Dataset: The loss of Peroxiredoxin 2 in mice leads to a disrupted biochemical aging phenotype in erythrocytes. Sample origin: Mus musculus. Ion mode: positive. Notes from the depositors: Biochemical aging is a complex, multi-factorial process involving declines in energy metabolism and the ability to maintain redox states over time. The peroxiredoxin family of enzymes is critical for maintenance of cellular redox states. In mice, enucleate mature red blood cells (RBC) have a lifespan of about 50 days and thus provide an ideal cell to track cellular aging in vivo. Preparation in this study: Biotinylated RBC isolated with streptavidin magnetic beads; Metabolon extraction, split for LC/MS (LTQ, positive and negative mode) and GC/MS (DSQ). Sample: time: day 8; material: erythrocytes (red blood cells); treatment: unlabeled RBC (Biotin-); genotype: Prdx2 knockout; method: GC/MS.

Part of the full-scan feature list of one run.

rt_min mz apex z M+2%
5.03 249.1 9.5e4 - -
5.03 66.2 7.5e4 - -
5.04 146.6 1.9e5 - -
5.04 78.1 6.2e4 - -
5.07 280.6 8.9e4 - -
5.08 187.3 1.2e5 - -
5.08 100.0 9.2e4 - -
5.08 156.1 6.3e4 - -
5.08 59.1 1.7e5 - -
5.08 70.1 1.4e5 - -
5.08 143.1 7.9e4 - -
5.08 115.1 8.3e4 - -
5.10 86.2 2.4e5 - -
5.10 170.3 6.5e4 - -
5.10 193.1 6.2e4 - -
5.10 69.0 1.9e5 - -
5.10 231.2 1.9e5 1 -
5.10 216.3 1.8e5 - -
5.10 146.2 1.7e5 - -
5.10 133.3 8.6e4 - -
5.10 71.3 8.0e4 - -
5.10 188.2 2.4e5 1 -
5.10 215.9 1.3e5 - -
5.10 131.9 6.6e4 - -
5.10 61.2 6.5e4 - -
5.11 133.0 1.0e5 - -
5.12 355.0 7.8e4 - -
5.13 204.2 8.5e4 - -
5.13 145.7 8.4e4 - -
5.13 190.4 1.2e5 - -
5.13 193.1 9.7e4 1 -
5.13 267.1 9.1e4 - -
5.13 96.1 8.3e4 - -
5.16 355.1 6.3e4 - -
5.17 146.7 2.0e5 - -
5.18 206.2 9.0e4 - -
5.18 190.6 7.7e4 - -
5.18 119.1 6.2e4 - -
5.19 205.3 7.4e4 - -
5.20 189.8 6.2e4 - -
